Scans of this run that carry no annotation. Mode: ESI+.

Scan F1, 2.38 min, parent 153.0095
over 40%: m/z 97.0082 78.9955 141.0157
10 to 40%: m/z 140.9792 123.0103 101.0150 104.9951 118.0165
up to 10%: m/z 72.9115 108.9902 117.0208 130.9973 124.9740 106.9768 110.0174 122.9721 132.0156 141.9883

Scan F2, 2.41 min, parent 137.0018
over 40%: m/z 86.9923 95.0093 95.9988
10 to 40%: m/z 104.0148 77.9878 116.0063 86.0029 97.0012 76.9971
up to 10%: m/z 125.0082 78.9920 88.0001 99.0041 120.9680 74.0127 107.9910 80.0119 113.0610

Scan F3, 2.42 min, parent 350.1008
over 40%: m/z 350.1053 204.0629
10 to 40%: m/z 147.0385 168.9635
up to 10%: m/z 185.0360 150.9328 247.0845 187.0307 168.0523 279.1109 237.0757 318.1207 220.0021 271.9802 211.9349 169.9578 227.2123 167.0265

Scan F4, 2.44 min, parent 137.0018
over 40%: m/z 95.9992 95.0096 86.9922 104.0156 77.9870
10 to 40%: m/z 86.0026 116.0083
up to 10%: m/z 87.9267 89.9995 88.9891 119.9189 76.9964 97.0059 78.0365 78.9969 100.9824 85.8996 126.0088

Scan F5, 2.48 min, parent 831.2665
over 40%: m/z 165.0551 163.0396
10 to 40%: m/z 166.0574
up to 10%: m/z 151.0386 531.1542

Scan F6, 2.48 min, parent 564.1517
over 40%: m/z 165.0544 535.1158 163.0394 435.1143 137.0594 273.0282 444.1193 255.0165
10 to 40%: m/z 371.0900 85.0268 237.0054 367.2511 517.0980 380.0953 162.9982 166.0578 107.0856 215.0230

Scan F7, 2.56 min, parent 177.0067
over 40%: m/z 95.0092 104.0147
10 to 40%: m/z 86.0030 96.0050 116.0063 125.0121 105.0134 126.0094 147.0077 117.0037 117.9998 86.9946
up to 10%: m/z 96.9982 77.9891 87.9979 76.9977 108.9944 107.0005

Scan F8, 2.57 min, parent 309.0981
over 40%: m/z 152.9459 188.9676 147.0437
10 to 40%: m/z 74.9297 170.9554 119.0488 154.9837 248.9333 248.9686 235.0754 91.0525 178.0534
up to 10%: m/z 134.9785 137.0594 241.1195 125.0629 206.9828 110.9763

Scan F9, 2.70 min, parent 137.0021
over 40%: m/z 95.0097 86.9918 95.9979 104.0148 86.0018
10 to 40%: m/z 77.9867 116.0050
up to 10%: m/z 102.9501 90.9221 97.0010 76.9980 74.0136 95.9749 105.9425 117.0128 118.9985 126.0136 108.0095

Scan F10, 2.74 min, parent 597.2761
over 40%: m/z 558.2709 279.0414 219.0187 237.0303 558.7765
10 to 40%: m/z 330.0929 255.0359 205.1963 483.0991 257.0600 539.1295 109.1022 191.1416 219.1352 95.0841 280.0439 425.1032
up to 10%: m/z 439.3536

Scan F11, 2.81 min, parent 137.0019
over 40%: m/z 95.0091 86.9929 95.9991
10 to 40%: m/z 77.9862 104.0146 86.0011 116.0075
up to 10%: m/z 97.0029 76.9992 91.8740 118.0021 116.9921 78.1061 105.0040 89.1043 95.0366 102.9508 78.9768

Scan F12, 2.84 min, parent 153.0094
over 40%: m/z 97.0081 140.9803 118.0161 78.9958 109.0132
10 to 40%: m/z 123.0085 106.9726 124.9929 141.9836 102.9394 103.0018 96.9246 132.0073 106.9893 79.0209 108.9554 118.9838
up to 10%: m/z 116.9734

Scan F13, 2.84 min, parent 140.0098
over 40%: m/z 99.0037 97.0060 124.9669
10 to 40%: m/z 78.9958 125.9730 127.9484 80.9919 117.0184 79.0212 110.0091 90.9595 119.0123
up to 10%: m/z 123.9825 80.9733 115.0508 118.9958 135.9491 71.9796

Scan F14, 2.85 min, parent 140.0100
over 40%: m/z 97.0067
10 to 40%: m/z 80.9910 78.9971 99.0061 124.9639 117.0131 127.9549 125.9689 120.0002
up to 10%: m/z 79.9848 110.0097 107.9637 120.9906 131.9968 116.9970 104.9585

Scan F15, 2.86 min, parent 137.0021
over 40%: m/z 95.0092 86.9928 95.9975 104.0143
10 to 40%: m/z 116.0065 86.0042 125.0122 87.9989
up to 10%: m/z 77.9855 79.0182 96.9992 107.0011 107.0200 117.0004 100.9825 102.9258 74.9440 85.9873

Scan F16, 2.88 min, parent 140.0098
over 40%: m/z 97.0084 99.0033 78.9930 124.9644 80.9924
10 to 40%: m/z 119.0139 120.0088 110.0083 95.0118 108.9933 125.0002 125.9740 106.9718 118.9927 110.9872 101.0098 122.0192
up to 10%: m/z 104.9587

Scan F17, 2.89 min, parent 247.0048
over 40%: m/z 186.9284 187.0023 159.0072 171.9054 143.0119
10 to 40%: m/z 168.9924 143.9829 125.0002 140.9960 168.9183 189.9173 90.9032 153.8933 108.9129 125.9737
up to 10%: m/z 127.9894 204.9400 141.0185

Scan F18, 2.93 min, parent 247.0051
over 40%: m/z 159.0073 186.9276 187.0018 171.9042 143.0121
10 to 40%: m/z 153.8947 168.9921 143.9832 168.9173 125.0020 90.9022 189.9156 108.9147 140.9960 125.9702
up to 10%: m/z 173.9023 79.0201 126.9243

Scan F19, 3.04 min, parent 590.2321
over 40%: m/z 551.2293 551.7327
10 to 40%: m/z 552.2328 237.0281 485.2062
up to 10%: m/z 158.9978 501.2550 279.0377 98.9759 177.0066 195.0210 404.1753 363.0627 381.0702 543.2598 116.9858 561.2723 552.7383

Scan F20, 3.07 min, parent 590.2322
over 40%: m/z 551.2313
10 to 40%: m/z 551.7292 552.2361 237.0300 299.2397
up to 10%: m/z 552.7349 127.0382 211.1514 405.1888 85.0267 109.1016 187.1474 201.1677 99.0457 281.2244 299.2084 429.1795 97.0311

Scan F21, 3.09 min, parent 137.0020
over 40%: m/z 95.9984 95.0086 86.9929 104.0140
10 to 40%: m/z 77.9875 86.0033 116.0050 87.9933 125.0107
up to 10%: m/z 97.0007 76.9986 102.9559 80.0070 87.9246 94.9879 85.9299 118.9476 94.9744

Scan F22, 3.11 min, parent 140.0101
over 40%: m/z 99.0010
10 to 40%: m/z 124.9654 119.0174 97.0039 110.0096 95.9197 110.9538 90.9787 80.9924 110.9829 135.0282

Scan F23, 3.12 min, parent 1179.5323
over 40%: m/z 429.3008 591.3566
10 to 40%: m/z 315.2317 592.3612 411.2926 430.3037 295.1039 163.0603 297.2198 145.0486 325.1152 133.0512
up to 10%: m/z 279.2155 477.2870 203.1420 393.2808 573.3356 85.0265

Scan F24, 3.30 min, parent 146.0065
over 40%: m/z 104.0157 86.9929
10 to 40%: m/z 95.9991 95.0112 90.9477 86.0019 116.9082 108.9609 116.0059 116.9794
up to 10%: m/z 76.9976 134.9196 108.1436 70.9570 136.9160 118.9051 71.9302 95.9573

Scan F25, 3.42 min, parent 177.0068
over 40%: m/z 95.0092
10 to 40%: m/z 96.0051 104.0143 86.0020 116.0058 105.0115
up to 10%: m/z 117.0046 126.0090 97.0038 125.0113 108.9945 77.9883 147.0062 117.9980 86.9978 113.0182 91.0549 87.9941

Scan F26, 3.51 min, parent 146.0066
over 40%: m/z 95.0086 95.9965 90.9473 72.9360
10 to 40%: m/z 136.9099 77.9875 107.1144 109.9882 134.9190 108.9465 125.9571 86.0036 91.9531 104.0184 86.9856 118.9035 97.0026 100.9458

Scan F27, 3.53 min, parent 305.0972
over 40%: m/z 119.0858
10 to 40%: m/z 208.0576 141.0219 98.9769 195.0015 79.0203 91.0536 116.9857 110.9746 128.9879 135.0815 134.9782 95.0109 107.0850 133.0988 150.0260 120.0892 144.9807

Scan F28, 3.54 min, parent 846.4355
over 40%: m/z 119.0853 135.0802 415.2154
10 to 40%: m/z 281.1364 107.0866 416.2197 129.0560
up to 10%: m/z 432.2416 415.1670 136.9724 136.0834 417.2085 317.0594

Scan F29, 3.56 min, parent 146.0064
over 40%: m/z 104.0150 95.0088 96.0013
10 to 40%: m/z 86.9939 124.9927 134.9208 116.0068 87.9054 71.9268 108.9532 98.0101 90.9457 113.0177 109.9625 86.0016 81.9957 138.9750 88.9106

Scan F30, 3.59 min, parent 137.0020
over 40%: m/z 95.0097 104.0146 86.9933 95.9997
10 to 40%: m/z 77.9872 86.0036 116.0058 108.0089
up to 10%: m/z 109.9869 87.9975 76.9809 86.0731 78.9919 118.9470 125.0110 99.0055 97.0047 108.9608

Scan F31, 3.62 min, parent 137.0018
over 40%: m/z 95.0098 95.9987 104.0134 86.9926
10 to 40%: m/z 116.0052 77.9859 86.0032 97.0053
up to 10%: m/z 87.9944 97.9980 125.0095 88.9888 85.9693 78.1119 95.8952 117.1079

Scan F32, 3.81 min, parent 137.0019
over 40%: m/z 95.0092 86.9921 104.0146
10 to 40%: m/z 95.9986 86.0042 87.9907 77.9868
up to 10%: m/z 77.0016 79.0195 97.0023 102.9704 116.9825 113.0191 78.9891 77.9619 99.0043 108.0142 102.9542

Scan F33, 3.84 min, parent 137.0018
over 40%: m/z 95.0093 95.9996 86.9923
10 to 40%: m/z 104.0143 77.9867 86.0020 105.0040
up to 10%: m/z 125.0135 74.0168 94.0166 87.9283 97.0149 116.0059 118.9955 106.9783 118.9496 113.0335 98.9974

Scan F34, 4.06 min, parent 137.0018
over 40%: m/z 95.9995 86.9939 104.0145 95.0088
10 to 40%: m/z 96.9989 95.0620 76.9992 86.0034 78.9881 77.9881 107.9892 88.1035
up to 10%: m/z 87.9920 120.9625 102.9523

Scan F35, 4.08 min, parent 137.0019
over 40%: m/z 95.0101 86.9913 95.9987
10 to 40%: m/z 86.0028 104.0163
up to 10%: m/z 76.9986 103.9931 120.9632

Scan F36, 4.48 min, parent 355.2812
over 40%: m/z 355.2815
up to 10%: m/z 209.9023 158.9425 275.9067 292.8984 135.0835 161.1297 205.1210 77.0212 89.0387 115.0579 149.8261 174.9851 223.1286 249.8945 190.9510 212.8702

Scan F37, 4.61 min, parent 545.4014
over 40%: m/z 545.4050
up to 10%: m/z 95.0874 528.4781 107.0473 107.0852 415.1738 119.0869 154.9694 97.0661 519.5760 349.1940 173.1315 213.8980 285.7914 161.1375 175.0671 226.9592 257.1739

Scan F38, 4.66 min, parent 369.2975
over 40%: m/z 369.2989
up to 10%: m/z 118.9274 112.9959 95.0119 180.1056 192.9722 225.0777 145.1022 181.9664 322.8835 218.8644

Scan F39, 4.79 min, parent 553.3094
over 40%: m/z 363.1725 251.0468 419.2355 307.1107
10 to 40%: m/z 475.2980 364.1763 225.0450 252.0479
up to 10%: m/z 308.1160 420.2426 476.3055 299.0605 91.0550 223.0644 147.1176 251.0059 355.0641

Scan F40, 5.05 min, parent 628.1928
over 40%: m/z 355.0703 225.0438 299.0626 223.0641 285.0098 371.1019
10 to 40%: m/z 356.0703 91.0576 359.0280 167.0558 226.0444 73.0465 297.0835 429.0909 300.0620 372.1032 283.0299 357.0675

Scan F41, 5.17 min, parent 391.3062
over 40%: m/z 391.3069
10 to 40%: m/z 149.0223
up to 10%: m/z 79.0222 117.0710 97.0297 173.0606 150.0301 77.0035 121.0709 316.1773 181.0096 137.9258 153.9619 248.8790 147.0798 113.0282 131.0882 119.0538

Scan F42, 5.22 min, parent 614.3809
over 40%: m/z 105.0330 569.2434 196.9758 214.9847
10 to 40%: m/z 457.1204 235.0268 344.9866 337.0188 571.2487 570.2571 346.9842 213.0043 249.0418 131.0015 293.0833 149.0285 319.0152 263.0555

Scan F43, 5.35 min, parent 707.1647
over 40%: m/z 707.1714
up to 10%: m/z 227.0369 225.0554 301.0634 288.0070 73.0472 358.0763 357.0688 91.0559 287.0123 302.0593 371.1663 361.0201 429.0860 300.0512 102.9159 375.0732 375.1028

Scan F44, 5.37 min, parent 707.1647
over 40%: m/z 707.1713
up to 10%: m/z 301.0702 227.0454 303.0633 225.0603 373.1110 285.0121 374.1116 73.0469 190.9032 302.0605 299.0551 226.0429 149.0537 687.1083 371.1532 361.0211 178.1161

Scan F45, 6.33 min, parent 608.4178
over 40%: m/z 608.4241
up to 10%: m/z 80.9470 131.0111 378.2776 108.9939 448.7384 567.9473 589.4224 441.0760 309.1405 90.9797 569.1649 115.0902 461.9039 315.8824 325.3004 128.9528 323.0565

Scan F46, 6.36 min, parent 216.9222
over 40%: m/z 94.0305 84.0570 126.9027 94.9023 135.9215 112.9088
10 to 40%: m/z 130.9065

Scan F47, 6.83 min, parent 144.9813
over 40%: m/z 121.9649
10 to 40%: m/z 131.9615 98.9494
up to 10%: m/z 144.9849 103.9544 123.9636

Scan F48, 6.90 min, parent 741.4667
over 40%: m/z 495.2675 663.4561 439.2030 607.3964 551.3304 383.1420
10 to 40%: m/z 496.2718 664.4601 608.3984 440.2065 552.3394 327.0782
up to 10%: m/z 251.0479 665.4703 147.1154 384.1512 685.4337 741.4756

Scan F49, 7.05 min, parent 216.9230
over 40%: m/z 124.0705 90.9787 132.9586 147.0802 119.0816 80.9455
10 to 40%: m/z 130.9199

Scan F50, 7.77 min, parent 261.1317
over 40%: m/z 261.1324
10 to 40%: m/z 146.0767
up to 10%: m/z 164.1051 147.0739 119.0820 119.0517 208.9287 121.9649 220.1286 79.0370 245.1592 161.0922 200.1456 115.0498 173.1004 132.0559 124.0862 109.0537

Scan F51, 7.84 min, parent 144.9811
over 40%: m/z 121.9663
10 to 40%: m/z 117.9790 131.9614 118.9714 80.9938 141.0093 120.9693 105.9494 118.9442 128.9625
up to 10%: m/z 88.9693 117.0143 90.9462 87.9021 98.9510

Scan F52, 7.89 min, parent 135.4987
over 40%: m/z 95.0089 90.9486
10 to 40%: m/z 104.0149 95.9991 108.9583 77.9874 72.9350 86.9903
up to 10%: m/z 70.9441 79.0290 72.9163 95.9747 100.9424 88.9793 105.9174 77.0018 96.9850 86.0045

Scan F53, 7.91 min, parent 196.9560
over 40%: m/z 134.9564 152.9675
10 to 40%: m/z 143.0128 132.9510 72.9359 101.9492 125.9669 99.9501 153.9353 118.9179 169.9301 104.9395 178.9346
up to 10%: m/z 166.9498 168.9594 187.0056 98.9395 154.9493

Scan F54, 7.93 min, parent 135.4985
over 40%: m/z 95.9979 95.0092 90.9457 104.0124 108.9584 72.9366 86.9925
10 to 40%: m/z 86.0025 115.9772 77.9855 97.0057 76.0622 116.9149 71.9281 107.9542 87.0621 100.9461 125.9605

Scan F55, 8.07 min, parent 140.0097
over 40%: m/z 97.0078 99.0025
10 to 40%: m/z 78.9958 124.9666 80.9915 125.0000
up to 10%: m/z 126.9809 108.9699 110.0074 122.9341 101.0084 90.9844 117.0139 122.9715 86.0028 109.9780 122.9869 81.0187

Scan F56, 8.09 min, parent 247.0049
over 40%: m/z 159.0067 187.0029 186.9281 143.0121 143.9832 168.9907 171.9041
10 to 40%: m/z 125.0007 153.8939 140.9972 168.9158 90.9023 189.9170
up to 10%: m/z 108.9124 125.9740 158.9617 99.0028 79.0216

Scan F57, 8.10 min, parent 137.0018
over 40%: m/z 95.0089 86.9922 95.9985 104.0144
10 to 40%: m/z 86.0034 77.9872 116.0038
up to 10%: m/z 107.9906 97.0034 108.0079 78.9926 118.9937 79.0206

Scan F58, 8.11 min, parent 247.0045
over 40%: m/z 159.0068 187.0018 143.0116
10 to 40%: m/z 143.9825 171.9044 186.9285 153.8942 168.9916 168.9167 125.0015 140.9950 90.9045
up to 10%: m/z 108.9150 99.0023 189.9194 190.9170 109.9764 161.9899

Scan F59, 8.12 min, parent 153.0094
over 40%: m/z 97.0073
10 to 40%: m/z 78.9969 90.9486 72.9364 141.0177 140.9808 101.0142 104.9946 141.9882 87.9053 88.9540 110.0197 120.9426 118.0163 88.9915 108.9905 150.9556
up to 10%: m/z 123.0065

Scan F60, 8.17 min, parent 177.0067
over 40%: m/z 95.0085 104.0139
10 to 40%: m/z 96.0056 116.0052 117.0047 86.0040 105.0123 86.9971 125.0108 87.9965
up to 10%: m/z 97.0049 77.9888 146.0067 108.9964 76.9978 147.0049 126.0067 107.0003

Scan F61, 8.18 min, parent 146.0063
over 40%: m/z 95.0082 134.9179 104.0154 86.9918 72.9353
10 to 40%: m/z 90.9456 116.9096 86.0043 77.9879 70.9573 88.9685 108.9559 124.9881 125.0091 137.9269 117.9101 85.9698 106.9809

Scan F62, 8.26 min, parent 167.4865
over 40%: m/z 134.9561 99.9995 134.9201 101.9987 152.9663
10 to 40%: m/z 111.0029 108.0164 79.0191 90.9475 109.0085 108.9582 152.9297 123.9956 150.9502 92.9928 72.9339 120.9818 88.9907

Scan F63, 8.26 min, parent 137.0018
over 40%: m/z 86.9918 95.9988 95.0082 104.0150
10 to 40%: m/z 116.0034 105.0041 86.0020 125.0113 77.9876 76.9973
up to 10%: m/z 87.0941 71.9287 112.9397 96.9983 95.9736 109.0109 107.0062 87.9933

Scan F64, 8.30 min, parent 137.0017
over 40%: m/z 95.0087 86.9929 95.9982 104.0147
10 to 40%: m/z 77.9880 86.0029 116.0023 76.9987
up to 10%: m/z 87.9946 118.0268 73.9791 90.9479 88.9395 95.1310 97.9959 105.9958 126.0016 87.9238

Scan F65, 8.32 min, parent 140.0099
over 40%: m/z 97.0070 99.0043 124.9634
10 to 40%: m/z 78.9964 80.9909 125.9703 122.9722 117.0171 69.9884 106.0137 123.9731
up to 10%: m/z 127.9881 121.9952 127.9504 124.9969 107.8835 79.0203 88.9888

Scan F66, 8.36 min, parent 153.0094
over 40%: m/z 97.0074 78.9965
10 to 40%: m/z 90.9470 140.9826 109.0105 123.0074 101.0132 141.0189 108.9887 79.0213 90.9794 122.9703
up to 10%: m/z 108.9551 104.9963 138.9537 110.0184 118.0147 88.9936

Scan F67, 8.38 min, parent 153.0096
over 40%: m/z 97.0078
10 to 40%: m/z 78.9962 140.9806 90.9480 141.0132 122.9679 104.9943 72.9369 110.0189 108.9905 118.0168 123.0074 88.9855 141.9880 111.0202 109.0120
up to 10%: m/z 140.0085 115.0185

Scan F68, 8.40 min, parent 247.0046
over 40%: m/z 159.0074 187.0015 143.0124 168.9911 143.9809
10 to 40%: m/z 125.0009 168.9187 186.9290 140.9955 171.9039 189.9167 153.8925 90.9025 204.9378
up to 10%: m/z 171.9794 168.9679 97.0041 79.0234

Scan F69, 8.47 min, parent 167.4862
over 40%: m/z 101.9984 108.0163 134.9567 109.0073 100.0006 111.0040 97.0078
10 to 40%: m/z 123.9920 79.0228 152.9685 134.9207 95.0106 102.9694 78.0134 87.0195 136.9414 90.9473 141.0033

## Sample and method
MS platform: Maxis II HD Bruker q-TOF
Run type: standard
Title: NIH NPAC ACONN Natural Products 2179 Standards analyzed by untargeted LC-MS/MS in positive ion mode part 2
